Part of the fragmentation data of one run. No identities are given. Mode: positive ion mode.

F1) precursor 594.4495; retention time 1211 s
TALL | 184.043, 104.081
MEDIUM | 576.474
SHORT | 411.430, 366.300

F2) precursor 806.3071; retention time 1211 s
TALL | 184.084
MEDIUM | 95.071, 81.050
SHORT | 790.391, 491.039, 489.822, 199.184, 198.109, 96.119, 86.000

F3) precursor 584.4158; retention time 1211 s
TALL | 584.422, 138.118, 123.075
MEDIUM | 441.418, 340.203, 328.195, 315.122, 133.153, 115.025, 81.115

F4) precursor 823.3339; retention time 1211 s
TALL | 184.062
MEDIUM | 806.598, 490.021, 95.056
SHORT | 765.437, 491.033, 198.172, 180.037, 137.110, 80.969

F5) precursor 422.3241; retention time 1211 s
TALL | 218.080, 217.075, 148.970, 127.110, 109.105, 88.987, 85.022, 71.095, 57.038
MEDIUM | 314.387

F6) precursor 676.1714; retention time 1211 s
TALL | 552.977, 525.855, 510.959, 468.781, 426.806, 399.773, 384.740, 198.109, 95.111, 81.021

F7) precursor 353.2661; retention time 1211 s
TALL | 297.207, 241.036, 111.073, 99.009, 97.095, 95.012, 83.082, 70.988, 68.983, 56.992

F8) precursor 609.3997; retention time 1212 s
TALL | 434.406, 417.401, 355.003, 167.032, 151.053
MEDIUM | 482.406, 433.374, 299.102, 221.144, 167.993

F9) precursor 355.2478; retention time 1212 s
TALL | 284.982, 91.047, 73.015
MEDIUM | 268.909, 112.957, 95.101, 85.049, 66.942, 56.929
SHORT | 249.171

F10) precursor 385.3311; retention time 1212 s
TALL | 225.037, 143.058, 115.063
MEDIUM | 298.941, 239.022, 221.076, 149.042, 70.999, 69.026, 57.024

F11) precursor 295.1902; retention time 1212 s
TALL | 225.032
MEDIUM | 226.978, 91.007, 73.060, 56.994

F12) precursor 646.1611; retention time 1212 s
TALL | 535.010, 491.050, 490.111, 142.110, 83.080, 68.945
MEDIUM | 265.181, 184.066, 74.013, 69.972

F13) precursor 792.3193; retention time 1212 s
TALL | 592.467, 184.083
MEDIUM | 774.464, 540.384, 535.062, 490.966, 489.825, 295.338, 123.070, 86.059

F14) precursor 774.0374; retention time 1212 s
TALL | 540.908, 534.237, 508.924, 491.430, 490.979, 489.949, 466.848, 382.774, 310.234, 296.190

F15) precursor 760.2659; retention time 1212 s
TALL | 184.071
MEDIUM | 299.082, 282.243, 239.204
SHORT | 361.034, 358.934, 355.009, 300.944, 185.073, 95.121

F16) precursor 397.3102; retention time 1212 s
TALL | 191.122
MEDIUM | 337.367, 119.111, 109.090, 97.108, 95.027, 83.108, 81.108, 71.040, 56.936

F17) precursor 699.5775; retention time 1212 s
TALL | 603.604, 339.307
MEDIUM | 265.293
SHORT | 381.334, 298.881, 240.025, 239.047, 224.947, 222.023, 221.118

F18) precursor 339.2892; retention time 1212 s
TALL | 283.144, 83.100, 69.047, 56.980
MEDIUM | 111.099, 109.099, 97.134, 95.116, 81.080, 71.002

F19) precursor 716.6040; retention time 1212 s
TALL | 603.630, 339.339
MEDIUM | 427.876
SHORT | 607.008, 579.987, 544.043, 511.902, 381.410, 357.870, 184.065

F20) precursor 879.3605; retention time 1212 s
TALL | 464.320, 216.079, 123.039, 73.931
MEDIUM | 879.358, 441.318, 365.187, 197.970, 184.093, 95.032

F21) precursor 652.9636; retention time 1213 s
TALL | 637.179, 585.988, 581.306, 554.210, 553.867, 526.740, 525.265, 511.880, 469.870, 427.807

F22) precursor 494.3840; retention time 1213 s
TALL | 228.105, 184.007, 152.043
MEDIUM | 104.130, 96.087
SHORT | 476.384, 135.147, 109.084, 86.081

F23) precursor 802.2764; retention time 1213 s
TALL | 184.065
MEDIUM | 306.258, 280.081, 263.329, 109.143
SHORT | 324.195, 185.092, 121.063, 95.082, 81.050

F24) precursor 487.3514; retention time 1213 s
TALL | 431.311, 375.253
MEDIUM | 319.233
SHORT | 487.353

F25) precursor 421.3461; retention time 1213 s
TALL | 217.090, 151.006, 149.997, 149.009, 85.105, 72.037, 70.981, 56.979
MEDIUM | 171.157, 86.039

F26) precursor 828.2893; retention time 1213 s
TALL | 699.260, 698.241
MEDIUM | 184.066
SHORT | 811.278, 670.304, 641.027, 627.063, 569.973, 556.826

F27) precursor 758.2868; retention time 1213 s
TALL | 184.100
MEDIUM | 519.970, 475.952, 298.946
SHORT | 415.006, 358.951, 237.197, 86.085

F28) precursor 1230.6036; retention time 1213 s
TALL | 812.563, 812.257, 441.357
MEDIUM | 987.781, 812.966, 598.241, 417.216, 315.197
SHORT | 991.554, 912.673

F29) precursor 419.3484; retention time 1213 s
TALL | 148.930, 85.091, 71.064, 57.019
SHORT | 167.040

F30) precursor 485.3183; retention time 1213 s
TALL | 429.249
MEDIUM | 373.074
SHORT | 385.252, 202.183, 184.098, 102.084

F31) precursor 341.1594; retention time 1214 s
TALL | 324.980, 99.013, 91.067, 73.027, 56.983
MEDIUM | 109.115, 95.069, 85.065, 72.018, 71.055

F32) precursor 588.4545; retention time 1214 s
TALL | 102.124
MEDIUM | 487.402, 431.231
SHORT | 570.345, 459.338, 425.450, 375.154, 85.000

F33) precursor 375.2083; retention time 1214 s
TALL | 319.225, 263.100
SHORT | 56.936

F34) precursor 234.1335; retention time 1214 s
TALL | 217.069, 173.101, 154.987, 111.002
MEDIUM | 129.016, 101.083, 83.007, 56.972, 54.977
SHORT | 199.138

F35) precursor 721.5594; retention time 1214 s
TALL | 663.653, 340.300, 184.034
MEDIUM | 705.511, 535.395, 441.348, 422.662, 367.215
SHORT | 440.286, 366.294

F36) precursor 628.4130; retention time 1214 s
TALL | 628.409, 487.330, 431.334, 375.162
MEDIUM | 355.153, 319.099, 284.995, 225.121, 223.077
SHORT | 221.147

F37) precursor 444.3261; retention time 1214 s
TALL | 203.080
MEDIUM | 185.081, 139.117, 71.027
SHORT | 121.129, 57.004

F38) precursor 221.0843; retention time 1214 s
TALL | 148.945
MEDIUM | 177.047, 93.043, 91.066, 73.065
SHORT | 208.959, 180.997, 95.098, 75.042, 56.905

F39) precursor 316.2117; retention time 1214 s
TALL | 216.072, 204.193, 102.091
MEDIUM | 227.096, 203.196, 159.003, 139.973, 139.018, 80.966, 54.976

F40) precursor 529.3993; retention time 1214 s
TALL | 184.086, 104.086
MEDIUM | 511.456
SHORT | 86.097

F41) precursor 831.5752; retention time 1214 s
TALL | 441.325, 413.327
MEDIUM | 184.013
SHORT | 301.247, 185.163

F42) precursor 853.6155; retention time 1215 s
TALL | 639.600, 639.299, 356.372, 283.295, 216.119, 184.086
MEDIUM | 441.290, 202.083, 123.977, 123.106

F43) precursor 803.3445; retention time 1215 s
TALL | 283.302, 282.354, 184.038
MEDIUM | 413.303, 271.184, 270.281
SHORT | 621.379, 441.230, 414.123, 238.224

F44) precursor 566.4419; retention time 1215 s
TALL | 340.318
MEDIUM | 123.096
SHORT | 510.399, 425.253, 366.365, 339.955, 300.358, 283.089

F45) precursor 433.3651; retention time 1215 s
TALL | 377.224, 167.005, 148.956, 120.060, 119.114, 71.025
MEDIUM | 321.337, 135.073, 123.055, 85.102

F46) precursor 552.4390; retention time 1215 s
TALL | 552.435, 371.243, 301.100, 297.054, 241.028, 240.147, 239.155, 225.055, 221.103, 104.107

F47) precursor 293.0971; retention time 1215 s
TALL | 149.014
MEDIUM | 123.154, 101.035, 71.030, 56.931
SHORT | 135.177, 97.127, 95.001, 85.089, 83.102

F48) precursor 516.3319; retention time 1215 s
TALL | 460.335, 459.309
MEDIUM | 499.327, 443.253, 404.211, 119.084, 102.094
SHORT | 458.293, 414.318, 403.277

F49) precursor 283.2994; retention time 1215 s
TALL | 142.006, 88.091
MEDIUM | 54.981

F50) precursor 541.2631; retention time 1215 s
TALL | 341.300, 340.232
MEDIUM | 485.239, 123.151
SHORT | 429.212, 382.731, 284.252, 272.097, 271.173, 124.074

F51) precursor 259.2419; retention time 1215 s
TALL | 174.959, 161.152, 149.116, 147.069, 134.941, 129.010, 111.050, 109.105, 98.989, 56.968

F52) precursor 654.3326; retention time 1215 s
TALL | 513.351, 457.338
MEDIUM | 637.399, 581.172
SHORT | 401.254

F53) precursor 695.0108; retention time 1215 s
TALL | 586.074, 553.966, 512.044, 442.943
MEDIUM | 635.822, 527.014, 526.586, 469.870, 427.679, 426.938

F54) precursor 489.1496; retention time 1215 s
TALL | 433.311, 377.149
MEDIUM | 376.176, 321.148
SHORT | 432.272, 418.928, 411.201, 375.336, 123.056, 105.128

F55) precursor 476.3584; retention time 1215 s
TALL | 381.276, 369.060, 299.008, 295.130, 238.994, 225.040, 221.092, 166.913, 149.064
MEDIUM | 281.070

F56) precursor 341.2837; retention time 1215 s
TALL | 324.970, 90.982, 72.944, 71.978, 71.014
MEDIUM | 95.106, 85.034, 83.046, 81.064, 68.967

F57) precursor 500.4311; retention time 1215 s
TALL | 444.307
MEDIUM | 500.425, 443.305, 388.307, 74.036
SHORT | 387.177

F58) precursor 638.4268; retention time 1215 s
TALL | 582.308, 536.369, 161.128
MEDIUM | 526.119, 301.004, 239.296
SHORT | 581.227, 535.401, 525.193, 201.166

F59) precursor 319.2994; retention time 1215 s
TALL | 263.026
MEDIUM | 81.037, 56.901
SHORT | 259.264, 187.085, 123.159, 121.073, 109.140, 95.072, 69.046

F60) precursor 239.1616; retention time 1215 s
TALL | 221.065, 122.986, 105.100, 94.993, 89.075, 73.052, 56.960, 44.954
MEDIUM | 83.048, 81.007

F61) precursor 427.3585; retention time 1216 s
TALL | 203.180
MEDIUM | 185.138, 165.072, 139.118, 71.054
SHORT | 205.106, 149.106, 81.113, 69.086, 57.031

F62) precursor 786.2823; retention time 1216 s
TALL | 265.263, 184.088
MEDIUM | 308.290, 197.238, 112.094, 109.052, 97.032, 81.026
SHORT | 291.307, 123.072

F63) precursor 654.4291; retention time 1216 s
TALL | 513.399, 457.298
MEDIUM | 581.307
SHORT | 637.380, 401.141

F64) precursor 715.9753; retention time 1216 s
TALL | 606.066, 578.929, 542.938, 514.869, 510.987, 468.893, 426.683, 384.781, 356.681
MEDIUM | 483.741

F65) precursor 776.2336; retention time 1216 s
TALL | 715.976, 542.915, 510.889, 384.744, 359.030, 355.040, 299.038, 184.025
MEDIUM | 605.994, 426.819

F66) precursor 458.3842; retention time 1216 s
TALL | 402.222
MEDIUM | 401.283, 346.215, 345.211

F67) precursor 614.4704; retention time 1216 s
TALL | 513.347, 102.095
MEDIUM | 457.370

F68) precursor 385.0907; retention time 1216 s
TALL | 356.772, 239.046, 225.040, 221.172
MEDIUM | 299.092, 227.013, 148.964, 143.025, 110.949, 73.009

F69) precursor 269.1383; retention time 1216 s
TALL | 100.029, 71.008, 57.017, 54.907
MEDIUM | 157.913, 97.103, 95.042, 85.104, 42.923
SHORT | 68.988

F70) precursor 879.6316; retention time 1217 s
TALL | 464.429, 365.371
MEDIUM | 535.344, 216.024, 198.114, 184.117, 81.070
SHORT | 464.932, 366.160, 123.875

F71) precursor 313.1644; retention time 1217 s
TALL | 148.985, 91.102

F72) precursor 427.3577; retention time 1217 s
TALL | 204.082, 203.093, 166.053, 165.116
MEDIUM | 186.041, 185.103, 140.150, 139.094, 71.066, 57.002

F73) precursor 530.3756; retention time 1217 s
TALL | 514.418, 458.356
MEDIUM | 457.359
SHORT | 104.107

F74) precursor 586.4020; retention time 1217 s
TALL | 513.404, 457.309
MEDIUM | 74.058
SHORT | 401.149

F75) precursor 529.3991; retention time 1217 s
TALL | 513.397, 457.305
MEDIUM | 184.070, 104.083
SHORT | 401.295

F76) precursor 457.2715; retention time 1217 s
TALL | 401.274
MEDIUM | 345.207

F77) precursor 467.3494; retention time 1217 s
TALL | 368.334, 340.271, 283.284, 123.068
MEDIUM | 328.294, 311.301, 184.171, 142.157, 104.137, 89.048

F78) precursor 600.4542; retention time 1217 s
TALL | 513.332, 457.368
MEDIUM | 102.122
SHORT | 441.314, 182.030, 133.056, 101.081, 89.029

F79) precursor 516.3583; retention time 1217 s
TALL | 460.286, 459.319
MEDIUM | 404.244, 403.270, 102.112
SHORT | 499.279, 458.287, 443.328

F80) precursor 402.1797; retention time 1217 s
TALL | 347.161, 346.192, 296.069, 291.137, 226.042, 99.021
MEDIUM | 290.033, 240.039, 239.119, 225.041

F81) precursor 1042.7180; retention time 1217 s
TALL | 513.400, 457.263
MEDIUM | 513.877
SHORT | 513.100, 457.727, 401.315

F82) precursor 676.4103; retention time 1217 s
TALL | 535.372
MEDIUM | 184.129
SHORT | 198.175, 81.079

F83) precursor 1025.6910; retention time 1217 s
TALL | 513.382, 457.323
MEDIUM | 401.197

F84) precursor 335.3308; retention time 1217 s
TALL | 317.270, 149.088, 135.087, 121.054, 111.098, 97.116, 95.047, 83.032, 80.994, 56.914

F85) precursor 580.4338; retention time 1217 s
TALL | 238.082, 184.062, 104.078
MEDIUM | 562.519, 369.188, 191.057
SHORT | 412.125, 366.434, 365.225, 86.109

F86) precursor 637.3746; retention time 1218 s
TALL | 581.255, 535.360, 525.260
SHORT | 581.796, 469.115, 392.978, 336.970, 183.965

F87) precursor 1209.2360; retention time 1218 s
TALL | 210.164
MEDIUM | 227.199, 154.079, 140.097, 125.997
SHORT | 731.284, 271.172, 253.197, 112.105, 98.118

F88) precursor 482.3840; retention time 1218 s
TALL | 436.460, 422.237, 244.155, 226.096, 123.102, 104.122
MEDIUM | 198.127, 138.164, 83.007, 81.049

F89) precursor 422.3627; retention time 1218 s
TALL | 156.033, 138.056
SHORT | 151.004, 149.974, 148.984, 57.012

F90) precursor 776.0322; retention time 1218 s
TALL | 715.970, 605.979, 542.937, 514.772, 510.887, 468.920, 426.816, 384.887, 355.052, 299.131

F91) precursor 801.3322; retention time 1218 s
TALL | 784.356, 328.225, 184.050, 109.083, 95.110
MEDIUM | 518.099, 267.278, 123.105, 111.064, 97.121

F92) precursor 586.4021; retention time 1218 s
TALL | 514.431, 458.327
MEDIUM | 513.389, 457.281, 74.022
SHORT | 569.329, 531.351, 514.004, 250.159

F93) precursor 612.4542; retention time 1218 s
TALL | 513.431, 457.308, 357.060, 100.123
MEDIUM | 419.347, 368.201, 356.073, 355.088, 298.950, 223.024

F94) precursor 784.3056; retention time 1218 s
TALL | 328.312, 184.018, 95.060
MEDIUM | 267.316, 109.066, 97.044, 85.103, 83.102, 80.979, 70.998

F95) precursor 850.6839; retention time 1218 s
TALL | 513.361, 457.345
MEDIUM | 401.109, 184.050
SHORT | 514.026

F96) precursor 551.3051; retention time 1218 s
TALL | 492.343, 370.068, 300.024, 296.051, 295.085, 240.009, 239.114, 225.001, 222.068, 221.121

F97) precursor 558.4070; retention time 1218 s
TALL | 513.375, 457.334
MEDIUM | 502.277, 446.245
SHORT | 540.526, 523.434, 445.215, 441.243, 411.229, 369.276

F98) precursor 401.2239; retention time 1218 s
TALL | 345.220, 289.141
SHORT | 56.996

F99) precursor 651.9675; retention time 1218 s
TALL | 551.949, 524.894, 509.932, 467.864, 426.170
MEDIUM | 584.009, 482.903, 440.713, 399.085, 384.041

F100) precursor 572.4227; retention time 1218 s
TALL | 513.391, 457.342
MEDIUM | 499.224, 443.227, 383.357, 299.158, 184.053, 60.016
SHORT | 89.039, 74.082

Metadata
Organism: Homo sapiens
Acquired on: Orbitrap Eclipse
Study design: Lipidomics of NIST SRM 1950 reference plasma was used to test a capillary LC/nanoelectrospray method on an Orbitrap Tribrid instrument. MS/MS acquisition in the Orbitrap analyzer was compared with acquisition in the quadrupole linear ion trap (QLT), each in triplicate.
Preparation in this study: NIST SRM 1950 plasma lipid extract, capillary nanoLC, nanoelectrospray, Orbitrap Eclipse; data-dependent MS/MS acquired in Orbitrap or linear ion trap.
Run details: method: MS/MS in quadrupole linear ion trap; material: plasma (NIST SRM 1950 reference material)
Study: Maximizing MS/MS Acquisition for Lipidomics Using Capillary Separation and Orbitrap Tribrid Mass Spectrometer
